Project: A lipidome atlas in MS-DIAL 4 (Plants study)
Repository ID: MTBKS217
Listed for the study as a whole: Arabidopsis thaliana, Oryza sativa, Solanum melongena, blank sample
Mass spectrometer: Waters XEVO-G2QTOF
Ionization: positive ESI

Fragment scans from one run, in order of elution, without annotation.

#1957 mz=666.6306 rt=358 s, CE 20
strong (>30%): 280.2621 339.2842 367.3129 367.3268 631.5637 648.6288 649.6220 666.6293
medium (5-30%): 262.2575 298.2712

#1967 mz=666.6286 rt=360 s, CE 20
strong (>30%): 262.2542 339.2852 367.3235 631.5655 648.6258 649.6376
medium (5-30%): 280.2647 316.2831 340.2901 666.6301

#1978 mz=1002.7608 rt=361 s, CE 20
strong (>30%): 261.2254 307.2295 308.2319 335.2523 383.2720 401.2834 585.4515 1002.7717
medium (5-30%): 239.2297 567.4344

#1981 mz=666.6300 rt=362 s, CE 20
strong (>30%): 367.3162 631.5665 632.5653 648.6331
medium (5-30%): 262.2574 280.2644 339.2791 339.2919 367.3322 633.5710

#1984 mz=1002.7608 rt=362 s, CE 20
strong (>30%): 239.2345 307.2245 335.2542 337.2674 383.2739 401.2835 575.4894 575.5163 576.5033 585.4442

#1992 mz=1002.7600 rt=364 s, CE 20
strong (>30%): 575.5026 576.5103
medium (5-30%): 239.2397 307.2294 401.2882 551.5041 552.4997 575.4434 576.4304 577.5165

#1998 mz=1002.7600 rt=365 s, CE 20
strong (>30%): 551.5062 575.5040
medium (5-30%): 552.5038 576.4951 576.5159 577.5070
weak (<5%): 264.2242 313.2806 335.2563 553.5160

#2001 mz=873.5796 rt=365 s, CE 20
strong (>30%): 533.2546 534.2584 593.2735 594.2783 871.5710 873.5793
medium (5-30%): 535.2605 592.2684 595.2811
weak (<5%): 460.2232

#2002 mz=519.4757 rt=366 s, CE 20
strong (>30%): 519.4781
weak (<5%): 111.0089 127.0392 183.1026 225.1520 253.1793 267.2004 281.2170 351.2856 478.4077

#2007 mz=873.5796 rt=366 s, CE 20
strong (>30%): 533.2540 534.2582 593.2744 594.2786 871.5735 873.5792
medium (5-30%): 535.2608 592.2676 595.2828
weak (<5%): 596.2832

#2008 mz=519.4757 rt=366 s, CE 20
strong (>30%): 519.4763
weak (<5%): 111.0119 149.0963 196.1016 211.1201 239.1665 253.1739 267.1966 295.2303 323.2597

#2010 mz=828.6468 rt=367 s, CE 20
strong (>30%): 687.6232 688.6218
medium (5-30%): 397.4004 687.6533 688.6462 689.6314 828.6401
weak (<5%): 109.0995 121.1002 337.2795

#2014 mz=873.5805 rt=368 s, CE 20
strong (>30%): 533.2556 534.2584 593.2748 594.2791 871.5737 873.5810
medium (5-30%): 535.2598 592.2686 595.2829
weak (<5%): 460.2224

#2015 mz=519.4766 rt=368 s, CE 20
strong (>30%): 519.4772
weak (<5%): 107.0864 111.0060 127.0377 139.0376 211.1301 267.1970 281.2124 301.0237 407.3456

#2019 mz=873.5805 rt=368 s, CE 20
strong (>30%): 533.2548 534.2575 593.2745 594.2786 871.5718 873.5800
medium (5-30%): 535.2607 592.2679 595.2821
weak (<5%): 460.2243

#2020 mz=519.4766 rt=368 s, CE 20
strong (>30%): 519.4785
weak (<5%): 110.9998 111.0110 127.0380 209.1207 211.1390 337.2719 421.3670 492.4745 509.5996

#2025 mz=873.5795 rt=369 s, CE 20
strong (>30%): 533.2545 534.2574 593.2740 594.2786 871.5719 873.5793
medium (5-30%): 535.2607 592.2680 595.2814
weak (<5%): 596.2836

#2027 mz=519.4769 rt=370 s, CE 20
strong (>30%): 519.4756
weak (<5%): 111.0031 125.0581 135.1161 139.0395 183.1009 239.1641 281.2147 323.2633 329.7008

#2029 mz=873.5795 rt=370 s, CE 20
strong (>30%): 533.2551 534.2577 593.2740 594.2783 871.5719 873.5784
medium (5-30%): 535.2609 592.2664 595.2822
weak (<5%): 460.2240

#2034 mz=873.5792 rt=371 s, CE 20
strong (>30%): 533.2540 534.2573 593.2734 594.2783 871.5718 873.5779
medium (5-30%): 535.2602 592.2679 595.2813
weak (<5%): 460.2234

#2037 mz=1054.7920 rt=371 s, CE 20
strong (>30%): 335.2568 337.2769 613.4822 1054.7930
medium (5-30%): 261.2219 338.2637 338.2816 595.4623 615.4697 761.5426

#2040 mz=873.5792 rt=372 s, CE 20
strong (>30%): 533.2542 534.2571 593.2733 594.2788 871.5726 873.5797
medium (5-30%): 535.2618 592.2676 595.2827
weak (<5%): 596.2874

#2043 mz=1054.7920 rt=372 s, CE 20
strong (>30%): 241.1145 263.2244 335.2412 335.2615 336.2610 531.5374 613.4899 615.4919
medium (5-30%): 153.1242 261.2195

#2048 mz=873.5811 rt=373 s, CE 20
strong (>30%): 533.2541 534.2569 593.2750 594.2781 871.5736 873.5775
medium (5-30%): 535.2606 592.2681 595.2818
weak (<5%): 596.2856

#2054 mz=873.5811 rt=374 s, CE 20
strong (>30%): 533.2536 534.2567 593.2737 594.2772 871.5720 873.5785
medium (5-30%): 535.2631 592.2640 595.2796
weak (<5%): 596.2858

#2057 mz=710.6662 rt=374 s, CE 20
strong (>30%): 262.2545 280.2634 692.6544 693.6577 710.6622
medium (5-30%): 263.2512 298.2720 674.6432 675.6348 694.6638

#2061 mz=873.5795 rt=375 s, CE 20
strong (>30%): 533.2557 534.2593 593.2750 594.2784 871.5709 873.5811
medium (5-30%): 535.2542 592.2689 595.2831
weak (<5%): 596.2789

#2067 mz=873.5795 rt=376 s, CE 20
strong (>30%): 533.2546 534.2576 593.2747 594.2784 871.5706 873.5799
medium (5-30%): 535.2614 592.2674 595.2815
weak (<5%): 596.2956

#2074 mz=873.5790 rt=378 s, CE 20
strong (>30%): 593.2737 594.2772 871.5709 873.5801
medium (5-30%): 533.2529 534.2571 535.2587 592.2667 595.2797
weak (<5%): 596.2829

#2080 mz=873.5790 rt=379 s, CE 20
strong (>30%): 593.2740 594.2788 873.5776
medium (5-30%): 533.2534 534.2570 592.2681 595.2814 871.5724
weak (<5%): 535.2695 596.2844

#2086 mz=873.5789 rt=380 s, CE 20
strong (>30%): 593.2750 594.2791 873.5791
medium (5-30%): 533.2541 534.2582 592.2682 595.2828 871.5724
weak (<5%): 535.2589 596.2850

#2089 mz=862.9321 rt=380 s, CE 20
strong (>30%): 423.4571
medium (5-30%): 424.4556 440.4819
weak (<5%): 423.3987 425.4611

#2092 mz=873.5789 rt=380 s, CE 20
strong (>30%): 593.2756 594.2802 873.5811
medium (5-30%): 533.2546 534.2574 592.2706 595.2830 871.5756
weak (<5%): 535.2594 596.2838

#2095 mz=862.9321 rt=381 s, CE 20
strong (>30%): 423.4570 424.4580
medium (5-30%): 425.4533
weak (<5%): 303.2917 397.3815 399.4161 440.4695

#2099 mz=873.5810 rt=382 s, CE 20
strong (>30%): 593.2712 594.2772 873.5792
medium (5-30%): 533.2554 534.2562 592.2678 595.2820 871.5751
weak (<5%): 535.2606 596.2958

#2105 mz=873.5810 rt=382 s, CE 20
strong (>30%): 593.2729 594.2774 873.5763
medium (5-30%): 533.2538 534.2594 592.2657 595.2792 871.5687
weak (<5%): 534.2297 596.2848

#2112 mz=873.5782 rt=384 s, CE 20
strong (>30%): 593.2759 594.2791 873.5764
medium (5-30%): 533.2551 534.2557 592.2653 595.2809 871.5729
weak (<5%): 535.2723 596.2832

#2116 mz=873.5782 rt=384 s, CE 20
strong (>30%): 593.2725 594.2797 873.5786
medium (5-30%): 533.2538 534.2573 592.2689 595.2807 871.5677 871.6026
weak (<5%): 596.2800

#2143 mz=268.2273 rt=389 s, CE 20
strong (>30%): 112.0757 135.1151

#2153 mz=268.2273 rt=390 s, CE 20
strong (>30%): 121.0517 121.1030 130.0477

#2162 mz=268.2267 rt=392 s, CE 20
strong (>30%): 149.0311

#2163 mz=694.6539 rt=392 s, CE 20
strong (>30%): 367.3225 659.5995
medium (5-30%): 280.2633 298.2759 395.3436 396.4186 658.6139 660.5997 661.6079 676.6684

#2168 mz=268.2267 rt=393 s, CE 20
strong (>30%): 208.0682

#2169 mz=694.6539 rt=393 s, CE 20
strong (>30%): 659.5845 659.6089 660.6010 661.7424 676.6611
medium (5-30%): 121.1055 262.2471 367.3123 634.3857 677.6500

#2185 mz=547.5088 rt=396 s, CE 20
strong (>30%): 547.5043
weak (<5%): 126.0369 139.0432 183.0952 237.1485 253.1857 295.2259 337.2692 337.2820 379.3176

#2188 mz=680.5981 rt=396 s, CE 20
strong (>30%): 251.2032 283.2374 395.3694 413.3768
medium (5-30%): 149.1356 159.1198 201.1626 301.2883 396.3768 481.4405

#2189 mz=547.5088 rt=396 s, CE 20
strong (>30%): 547.5083
weak (<5%): 107.0853 126.1330 127.0408 139.0359 223.1270 253.1735 267.1862 309.2410 366.2993

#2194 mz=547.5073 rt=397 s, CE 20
strong (>30%): 547.5094
weak (<5%): 105.0711 111.0103 125.0616 139.0347 139.1107 197.1140 225.1489 239.1713 421.3645

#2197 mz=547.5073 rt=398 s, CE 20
strong (>30%): 547.5063
weak (<5%): 111.0097 153.1223 195.1010 309.2457 337.2758 365.3022 393.3280 531.8690 537.0834

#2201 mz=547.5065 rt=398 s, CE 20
strong (>30%): 547.5084
weak (<5%): 111.0071 121.0992 239.1659 253.1886 281.2108 295.2316 323.2567 324.2653 337.2738

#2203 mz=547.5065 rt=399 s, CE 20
strong (>30%): 547.5084
weak (<5%): 111.0097 225.1399 253.1808 337.2841 365.3098 392.9395 408.3293 463.4217 537.0962

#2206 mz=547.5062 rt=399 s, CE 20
strong (>30%): 547.5079
weak (<5%): 111.0052 121.1016 127.0358 139.0420 191.1154 191.1727 337.2737 365.3031 393.3415

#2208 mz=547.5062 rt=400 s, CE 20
strong (>30%): 547.5072
weak (<5%): 111.0055 135.1162 139.0786 167.1089 177.1317 211.1317 225.1499 253.1844 282.1514

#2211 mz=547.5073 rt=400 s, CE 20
strong (>30%): 547.5074
weak (<5%): 121.1043 135.0763 153.0571 209.1070 239.1675 267.1951 281.1931 281.2122 337.2653

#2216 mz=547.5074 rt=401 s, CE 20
strong (>30%): 547.5071
weak (<5%): 100.1329 149.1340 225.1507 238.1543 239.1626 337.2831 365.3056 395.3843 408.3541

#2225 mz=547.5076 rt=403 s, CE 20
strong (>30%): 547.5068
medium (5-30%): 408.3597
weak (<5%): 111.0047 137.8896 175.1450 187.1469 221.0947 267.2000 366.3152 487.8669

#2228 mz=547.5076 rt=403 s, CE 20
strong (>30%): 111.0070 181.1241 240.1643 282.2128 309.2539 408.3543
medium (5-30%): 146.1023 211.1235 237.1542 328.2058

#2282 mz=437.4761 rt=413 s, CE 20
strong (>30%): 111.1186 125.0627 141.8302 145.1026

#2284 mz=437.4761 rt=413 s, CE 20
strong (>30%): 436.4800 436.4989 437.4982
medium (5-30%): 437.4534

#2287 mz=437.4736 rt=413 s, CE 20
strong (>30%): 160.9234 262.2096 437.4749
medium (5-30%): 254.8959

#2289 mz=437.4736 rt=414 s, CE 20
strong (>30%): 111.1151 177.1404 179.1441 258.0694

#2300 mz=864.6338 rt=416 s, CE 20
strong (>30%): 264.0670 266.0873 864.6360
medium (5-30%): 123.1151 232.0457 265.0749 266.0652 272.1044 286.0826 592.3807

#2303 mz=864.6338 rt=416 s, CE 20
strong (>30%): 264.0692 266.0851 864.6301
medium (5-30%): 137.1330 206.0617 265.0640 265.0777 267.0869 320.1248 671.5163

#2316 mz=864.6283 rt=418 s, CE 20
strong (>30%): 264.0676 266.0837 864.6271
medium (5-30%): 107.0837 121.0992 149.1297 265.0704 267.0864 320.1303 456.2510

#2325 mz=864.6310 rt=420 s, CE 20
strong (>30%): 264.0696 266.0846 864.6234
medium (5-30%): 109.1044 232.0472 265.0697 267.0847 278.0842 320.1270 468.2387

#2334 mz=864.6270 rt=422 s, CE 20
strong (>30%): 264.0732 266.0838 864.6270
medium (5-30%): 205.0468 206.0552 264.0552 265.0664 268.1224 456.2529 560.3559

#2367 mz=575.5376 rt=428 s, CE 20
strong (>30%): 575.5399
weak (<5%): 121.1025 145.0454 195.1499 239.1640 308.8240 323.2683 342.8694 419.8898 547.5551

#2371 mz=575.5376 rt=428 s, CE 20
strong (>30%): 575.5372
weak (<5%): 105.0675 121.0683 139.0408 210.8050 239.1574 265.1753 281.1999 295.2260 308.2637

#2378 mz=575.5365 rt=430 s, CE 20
strong (>30%): 575.5380
weak (<5%): 147.1107 197.1255 225.1621 239.1588 251.1568 255.0662 281.2062 337.2628 393.3594

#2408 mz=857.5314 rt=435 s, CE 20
strong (>30%): 857.5381
weak (<5%): 244.0454 314.0880 380.0873 461.0956 497.2191 565.6193 707.4880 708.4553 726.9271

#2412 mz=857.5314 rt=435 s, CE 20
strong (>30%): 857.5381
weak (<5%): 207.1085 245.0242 349.2717 558.6112 653.4155 654.3137 707.4716 708.4853 709.4896

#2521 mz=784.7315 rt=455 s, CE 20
strong (>30%): 108.0859 121.0995 123.1154 135.1151 149.1350 163.1523 184.0765 191.1759 203.1778 393.3563

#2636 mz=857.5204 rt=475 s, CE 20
strong (>30%): 857.5209
medium (5-30%): 855.5173
weak (<5%): 203.1005 244.0329 246.0380 310.0164 450.2014 477.3971 723.6440 841.0248

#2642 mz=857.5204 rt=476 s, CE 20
strong (>30%): 857.5167
medium (5-30%): 855.5239
weak (<5%): 244.0442 245.0366 246.0251 246.0440 247.0452 311.9996 316.0343 773.4382

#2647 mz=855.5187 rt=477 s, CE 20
strong (>30%): 855.5232
medium (5-30%): 244.0389
weak (<5%): 179.0221 246.0440 303.7232 310.0017 310.0942 312.0986 379.0839 379.1386

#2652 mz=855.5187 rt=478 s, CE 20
strong (>30%): 855.5141
weak (<5%): 244.0280 244.0459 246.0331 310.0096 312.0785 312.0937 380.0649 380.0832 461.1466

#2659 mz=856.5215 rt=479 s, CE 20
strong (>30%): 856.5200
medium (5-30%): 245.0505 448.2386
weak (<5%): 106.0849 244.0420 246.0460 310.0037 310.0171 380.1601 558.4430

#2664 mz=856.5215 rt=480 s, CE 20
strong (>30%): 856.5263
medium (5-30%): 246.0363 809.7416 837.4673
weak (<5%): 244.0468 312.0758 320.1199 378.0611 440.4036 828.4479

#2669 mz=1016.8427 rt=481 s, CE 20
strong (>30%): 109.0978 151.0750 191.1068 205.1195 217.1938 489.3373 749.6055 749.6324 750.6006 750.6368

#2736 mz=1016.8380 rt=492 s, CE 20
strong (>30%): 135.1195 191.1102 199.1317 203.1109 204.1677 215.1802 231.1725 424.2990 981.7853 981.8300

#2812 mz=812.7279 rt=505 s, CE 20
strong (>30%): 107.0893 119.0820 121.0993 121.1051 135.1144 149.1373 161.1303 167.8286 339.2978 545.5118

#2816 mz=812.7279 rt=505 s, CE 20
strong (>30%): 107.0875 108.0836 121.1035 123.1202 135.1208 147.1152 149.1364 203.1806 217.1972 546.5162

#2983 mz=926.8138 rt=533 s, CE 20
strong (>30%): 599.4979 600.5056 627.5338 629.5466 630.5505 631.5620 632.5652 926.8113
medium (5-30%): 597.4844 909.7885

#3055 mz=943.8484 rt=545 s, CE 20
strong (>30%): 109.1006 121.0998 575.5042 600.5499 605.5416 646.5894 909.1978 927.8215

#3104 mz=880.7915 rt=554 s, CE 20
strong (>30%): 121.1000 123.1167 137.1322 147.1161 149.1349 163.1455 189.1665 203.1694 217.1943 613.5834

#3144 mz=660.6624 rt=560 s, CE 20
strong (>30%): 121.1054 123.1104 159.1115 173.1254 215.1825 233.1893 251.2072 643.6514 644.6287 644.6561

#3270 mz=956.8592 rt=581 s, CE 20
strong (>30%): 627.5391 629.5457 630.5510 631.5567 659.5903 660.6038 661.5996 956.8511
medium (5-30%): 599.4799 939.8049

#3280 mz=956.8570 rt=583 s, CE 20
strong (>30%): 599.5035 627.5220 629.5428 631.5640 659.5873 660.5994 661.6093 662.6108 939.8283 956.8578

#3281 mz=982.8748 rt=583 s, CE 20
strong (>30%): 599.5012 627.5306 655.5604 685.6052 686.6129 965.8384 982.8740
medium (5-30%): 656.5634 657.5748 687.6135

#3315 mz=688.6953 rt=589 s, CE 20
strong (>30%): 109.1031 123.1166 173.1328 243.2054 261.2223 279.2342 671.6802
medium (5-30%): 137.0865 159.8148 671.3483

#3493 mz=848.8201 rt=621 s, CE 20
strong (>30%): 125.1307 135.1205 149.1346 175.1443 189.1741 191.1760 203.1811 298.2706 441.4445 551.5515

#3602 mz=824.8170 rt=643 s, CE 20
strong (>30%): 105.0717 121.1029 191.1797 203.1761 347.3582 551.5469 552.5581
medium (5-30%): 109.1062 149.1317 299.2721

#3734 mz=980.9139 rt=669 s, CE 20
strong (>30%): 109.0929 109.1036 121.1025 123.1193 135.1159 147.1147 149.1417 217.1954 227.1744 681.6121

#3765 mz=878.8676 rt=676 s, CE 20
strong (>30%): 109.1006 135.1195 149.1362 191.1845 387.4152 551.5464
medium (5-30%): 175.1489 189.1710 328.3229 551.5880

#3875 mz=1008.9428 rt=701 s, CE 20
strong (>30%): 109.1043 121.1001 135.1164 135.1236 149.1345 189.1649 215.1790 217.1982 681.6315 698.6457
